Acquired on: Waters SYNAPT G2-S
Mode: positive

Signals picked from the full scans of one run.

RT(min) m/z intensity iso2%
12.43 842.684 2.9e2 -
12.45 906.688 3.4e2 -
12.45 774.604 3.0e2 -
12.46 536.164 2.5e3 41
12.46 876.714 4.6e2 -
12.46 519.137 3.5e2 -
12.46 833.683 3.2e2 -
12.46 860.703 3.2e2 -
12.48 668.618 5.3e3 12
12.48 774.541 6.7e2 -
12.48 103.955 4.3e2 -
12.48 838.793 3.7e2 -
12.48 677.473 3.3e2 -
12.48 150.112 3.2e2 -
12.50 803.657 5.5e2 -
12.50 701.533 3.1e2 -
12.50 255.219 2.9e2 -
12.51 578.656 7.5e2 -
12.51 395.165 4.7e2 -
12.51 898.728 3.6e2 -
12.51 815.662 3.5e2 -
12.51 905.688 3.2e2 -
12.51 700.566 2.9e2 -
12.53 898.766 4.9e2 -
12.53 570.453 4.1e2 -
12.53 920.724 3.5e2 -
12.55 689.488 6.9e2 -
12.55 782.588 5.8e2 -
12.55 733.510 5.5e2 -
12.55 468.387 3.4e2 -
12.55 610.185 3.3e2 -
12.55 862.784 3.3e2 -
12.55 839.787 3.1e2 -
12.55 877.714 3.0e2 -
12.55 350.254 3.0e2 -
12.57 638.606 1.8e3 12
12.57 864.676 4.4e2 -
12.57 859.723 3.0e2 -
12.57 920.703 3.0e2 -
12.58 871.739 4.9e2 -
12.58 816.649 3.8e2 -
12.58 776.548 3.7e2 -
12.58 747.544 3.5e2 -
12.58 556.442 3.5e2 -
12.58 838.661 3.0e2 -
12.58 621.458 3.0e2 -
12.60 780.594 6.5e2 -
12.60 682.513 5.8e2 -
12.60 869.707 4.9e2 -
12.60 827.649 4.3e2 -
12.60 782.608 3.6e2 -
12.60 903.731 3.2e2 -
12.60 339.053 3.1e2 -
12.62 469.327 4.9e2 -
12.62 694.633 4.9e2 -
12.62 896.770 3.6e2 -
12.62 870.747 3.5e2 -
12.62 856.740 3.2e2 -
12.63 831.681 9.3e2 -
12.63 816.590 7.7e2 -
12.63 876.802 5.8e2 -
12.63 849.772 4.9e2 -
12.63 858.707 4.9e2 -
12.63 301.075 4.2e2 -
12.63 842.668 3.7e2 -
12.63 177.113 3.3e2 -
12.63 856.691 3.3e2 -
12.63 131.063 3.2e2 -
12.63 843.737 3.1e2 -
12.66 871.706 8.8e2 -
12.66 824.767 8.4e2 -
12.66 850.783 7.5e2 -
12.66 796.742 7.3e2 -
12.66 815.650 7.0e2 -
12.66 689.474 6.9e2 -
12.66 859.711 6.3e2 -
12.66 445.264 6.2e2 -
12.66 768.707 6.1e2 -
12.66 846.701 5.7e2 -
12.66 577.334 5.7e2 -
12.66 834.753 5.5e2 -
12.66 782.724 5.5e2 -
12.66 780.584 5.5e2 -
12.66 705.504 5.4e2 -
12.66 533.309 5.4e2 -
12.66 815.710 5.3e2 -
12.66 829.723 5.1e2 -
12.66 792.707 4.9e2 -
12.66 811.758 4.8e2 -
12.66 790.638 4.7e2 -
12.66 921.731 4.6e2 -
12.66 395.169 4.5e2 -
12.66 806.725 4.5e2 -
12.66 720.525 4.5e2 -
12.66 804.660 4.1e2 -
12.66 801.697 4.0e2 -
12.66 379.193 3.6e2 -
12.66 549.487 3.6e2 -
12.66 799.677 3.5e2 -
12.66 442.299 3.5e2 -
12.66 841.656 3.4e2 -
12.66 665.388 3.3e2 -
12.66 837.773 3.3e2 -
12.66 775.549 3.2e2 -
12.66 550.416 3.2e2 -
12.66 414.269 3.1e2 -
12.66 821.736 3.0e2 -
12.66 458.276 3.0e2 -
12.66 863.791 3.0e2 -
12.68 171.149 5.6e2 -
12.68 848.771 5.4e2 -
12.68 838.783 4.0e2 -
12.68 309.278 3.7e2 -
12.68 672.538 3.0e2 -
12.68 313.185 3.0e2 -
12.68 844.696 3.0e2 -
12.68 717.513 2.9e2 -
12.70 871.716 5.1e2 -
12.70 781.097 4.5e2 -
12.70 583.404 3.5e2 -
12.70 813.599 3.4e2 -
12.70 864.676 3.4e2 -
12.71 845.691 7.8e2 -
12.71 688.489 7.4e2 -
12.71 814.591 4.4e2 -
12.71 705.497 3.9e2 -
12.71 870.734 3.3e2 -
12.73 817.598 5.6e2 -
12.73 761.569 5.2e2 -
12.73 776.621 4.0e2 -
12.73 841.723 3.3e2 -
12.75 240.232 5.0e2 -
12.75 921.724 3.9e2 -
12.75 859.701 3.8e2 -
12.75 844.680 3.6e2 -
12.75 923.744 3.1e2 -
12.77 601.434 4.6e2 -
12.77 817.655 4.1e2 -
12.77 817.586 3.3e2 -
12.77 691.494 3.2e2 -
12.77 533.301 3.0e2 -
12.78 683.511 3.3e2 -
12.80 1014.768 3.8e2 -
12.80 914.674 3.3e2 -
12.80 526.430 3.2e2 -
12.82 845.705 6.5e2 -
12.82 857.698 6.2e2 -
12.82 732.520 4.7e2 -
12.82 638.480 4.2e2 -
12.82 855.675 3.5e2 -
12.82 813.694 3.1e2 -
12.83 556.407 8.6e2 -
12.83 1040.780 7.1e2 -
12.83 841.666 5.7e2 -
12.83 789.634 5.1e2 -
12.83 537.486 4.9e2 -
12.83 703.545 4.5e2 -
12.83 694.546 3.8e2 -
12.83 551.506 3.7e2 -
12.83 830.668 3.6e2 -
12.83 811.760 3.4e2 -
12.83 773.661 3.1e2 -
12.83 813.644 2.9e2 -
12.83 846.754 2.9e2 -
12.85 857.721 3.8e2 -
12.85 850.790 3.8e2 -
12.85 1084.803 3.6e2 -
12.85 717.499 3.6e2 -
12.85 706.506 3.2e2 -
12.85 482.405 3.0e2 -
12.85 872.712 3.0e2 -
12.87 719.517 5.7e2 -
12.87 701.528 3.7e2 -
12.87 363.310 3.5e2 -
12.87 301.075 3.4e2 -
12.87 195.122 3.2e2 -
12.87 731.525 3.0e2 -
12.87 668.619 2.9e2 -
12.89 919.702 5.3e2 -
12.89 354.285 3.3e2 -
12.89 512.413 3.1e2 -
12.89 902.732 3.0e2 -
12.89 766.659 3.0e2 -
12.90 817.670 7.5e2 -
12.90 1040.790 7.0e2 -
12.90 536.612 5.9e2 -
12.90 829.665 5.0e2 -
12.90 770.561 4.1e2 -
12.90 870.702 4.1e2 -
12.90 522.384 4.0e2 -
12.90 811.591 3.6e2 -
12.90 727.537 3.3e2 -
12.93 996.760 1.4e3 -
12.93 822.754 8.6e2 -
12.93 649.478 8.4e2 -
12.93 516.424 6.9e2 -
12.93 717.506 6.7e2 -
12.93 870.651 6.5e2 -
12.93 797.740 5.9e2 -
12.93 787.586 5.9e2 -
12.93 876.800 5.5e2 -
12.93 820.742 5.4e2 -
12.93 897.729 5.4e2 -
12.93 827.713 5.1e2 -
12.93 794.722 5.1e2 -
12.93 628.550 4.6e2 -
12.93 796.745 4.6e2 -
12.93 633.504 4.6e2 -
12.93 495.352 4.5e2 -
12.93 815.645 4.4e2 -
12.93 621.360 4.4e2 -
12.93 593.418 4.3e2 -
12.93 577.449 4.2e2 -
12.93 696.577 4.0e2 -
12.93 815.709 4.0e2 -
12.93 691.485 3.7e2 -
12.93 548.611 3.4e2 -
12.93 858.702 3.4e2 -
12.93 312.362 3.3e2 -
12.93 855.739 3.3e2 -
12.93 806.723 3.2e2 -
12.93 856.691 3.2e2 -
12.93 703.554 3.2e2 -
12.93 874.782 3.1e2 -
12.93 698.593 3.1e2 -
12.93 899.775 3.0e2 -
12.95 489.281 5.2e2 -
12.95 1041.776 4.5e2 -
12.95 733.536 4.1e2 -
12.95 695.591 3.9e2 -
12.95 215.126 3.8e2 -
12.95 689.530 3.8e2 -
12.95 535.471 3.7e2 -
12.95 715.489 3.3e2 -
12.95 813.598 3.1e2 -
12.95 864.794 3.0e2 -
12.97 869.696 5.0e2 -
12.97 776.534 3.9e2 -
12.97 577.441 3.7e2 -
12.97 720.520 3.5e2 -
12.97 747.551 3.1e2 -
12.97 557.409 3.0e2 -
12.98 537.350 1.2e3 -
12.98 926.715 8.0e2 -
12.98 997.759 8.0e2 -
12.98 795.601 5.1e2 -
12.98 682.516 3.1e2 -
13.00 818.605 2.2e3 -
13.00 952.730 1.3e3 -
13.00 970.736 5.4e2 -
13.00 645.458 5.4e2 -
13.00 738.571 5.3e2 -
13.00 857.708 5.0e2 -
13.00 361.367 4.6e2 -
13.00 921.733 4.0e2 -
13.00 836.764 3.8e2 -
13.00 133.086 3.5e2 -
13.00 482.457 3.2e2 -
13.00 462.287 3.1e2 -
13.02 355.284 3.9e3 -
13.02 598.628 3.5e3 -
13.02 383.315 1.9e3 -
13.02 1075.841 1.7e3 -
13.02 500.908 7.1e2 -
13.02 996.745 6.6e2 -
13.02 830.544 4.8e2 -
13.02 187.144 4.6e2 -
13.02 517.339 4.3e2 -
13.02 908.701 4.0e2 -
13.02 815.589 3.8e2 -
13.03 420.041 5.9e3 -
13.03 340.085 3.5e3 -
13.03 345.040 3.2e3 -
13.03 382.996 2.9e3 -
13.03 440.971 2.3e3 -
13.03 367.022 2.1e3 -
13.03 361.014 1.7e3 -
13.03 424.998 1.5e3 -
13.03 462.953 1.4e3 -
13.03 123.044 1.3e3 -
13.03 446.978 1.3e3 -
13.03 484.935 1.3e3 -
13.03 398.970 9.8e2 -
13.03 468.960 6.8e2 -
13.03 357.212 5.7e2 -
13.03 478.927 5.6e2 -
13.03 131.064 4.2e2 -
13.03 133.064 3.9e2 -
13.05 150.112 6.2e2 -
13.05 395.167 4.3e2 -
13.07 255.219 3.1e3 -
13.07 124.087 1.4e3 -
13.07 194.118 8.8e2 -
13.07 483.219 4.2e2 -
13.07 148.087 3.7e2 -
13.07 379.194 3.1e2 -
13.09 165.113 4.6e2 -
13.12 144.992 3.6e3 -
13.15 1039.511 6.5e3 -
13.15 1100.779 6.3e3 -
13.15 982.329 6.2e3 -
13.15 1039.624 6.2e3 -
13.15 1097.899 6.1e3 -
13.15 1039.571 6.0e3 -
13.15 1039.348 5.4e3 -
13.15 982.172 5.0e3 -
13.15 1100.368 4.9e3 -
13.15 982.277 4.8e3 -
13.15 1181.711 4.8e3 -
13.15 1037.016 4.6e3 -
13.15 1112.372 4.4e3 -
13.15 1039.678 4.3e3 -
13.15 1050.463 4.3e3 -
13.15 984.799 4.2e3 -
13.15 935.660 4.2e3 -
13.15 982.434 4.1e3 -
13.15 1098.017 4.0e3 -
13.15 1036.625 3.9e3 -
13.15 1112.141 3.8e3 -
13.15 1101.841 3.6e3 -
13.15 1169.705 3.5e3 -
13.15 1050.633 3.5e3 -
13.15 985.011 3.2e3 -
13.15 982.120 3.1e3 -
13.15 985.907 3.1e3 -
13.15 1036.513 3.0e3 -
13.15 933.362 2.9e3 -
13.15 984.588 2.8e3 -
13.15 1112.084 2.4e3 -
13.15 995.229 2.4e3 -
13.15 984.847 2.1e3 -
13.15 1039.075 1.9e3 -
13.17 1036.735 6.9e3 -
13.17 1166.450 6.2e3 -
13.17 985.802 5.9e3 -
13.17 1050.689 5.2e3 -
13.17 1101.191 5.2e3 -
13.17 1112.438 5.1e3 -
13.17 1166.141 5.0e3 -
13.17 985.486 4.8e3 -
13.17 1169.387 4.2e3 -
13.17 933.217 4.0e3 -
13.17 1098.076 3.8e3 -
13.17 1169.015 3.5e3 -
13.17 1181.837 3.5e3 -
13.17 1101.903 3.2e3 -
13.17 1036.568 3.2e3 -
13.17 1101.131 3.1e3 -
13.17 1040.014 2.5e3 -
13.17 985.330 2.1e3 -
13.17 936.114 1.7e3 -
13.17 1112.273 1.5e3 -
13.20 1166.514 6.5e3 -
13.20 1050.567 6.4e3 -
13.20 984.638 6.2e3 -
13.20 1166.079 5.6e3 -
13.20 982.481 4.8e3 -
13.20 985.119 4.3e3 -
13.23 1170.639 6.8e3 -
13.23 1182.025 5.6e3 -
13.23 230.890 3.7e3 -
13.23 122.964 1.4e3 -
13.27 246.862 6.9e3 16
13.27 141.958 5.9e3 -
13.27 114.959 1.4e3 -
13.27 138.959 1.3e3 -
13.27 139.988 1.3e3 -
13.27 245.865 7.7e2 -
13.27 244.867 7.2e2 -
13.27 100.957 6.6e2 -
13.27 258.893 6.4e2 -
13.27 155.986 4.4e2 -
13.29 116.975 4.8e3 -
13.29 260.889 3.6e3 -
13.29 160.964 3.5e3 -
13.29 318.792 1.5e3 -
13.29 112.980 1.2e3 -
13.29 111.968 9.1e2 -
13.29 131.985 9.0e2 -
13.29 217.883 8.4e2 -
13.29 218.867 7.7e2 -
13.29 306.894 6.7e2 -
13.29 114.979 5.3e2 -
13.29 137.964 3.9e2 -
13.30 137.988 1.5e3 -
13.30 244.917 1.2e3 -
13.30 332.818 5.6e2 -
13.30 217.860 5.1e2 -
13.30 172.862 3.7e2 -
13.30 202.872 3.5e2 -
13.30 150.936 3.0e2 -
13.32 258.886 7.6e2 -
13.32 108.961 3.2e2 -
13.34 363.789 5.3e2 -
13.34 157.964 3.3e2 -
13.34 142.960 3.0e2 -
13.35 279.093 7.1e2 -
13.35 115.964 6.3e2 -
13.35 142.964 5.1e2 -
13.35 201.865 3.0e2 -
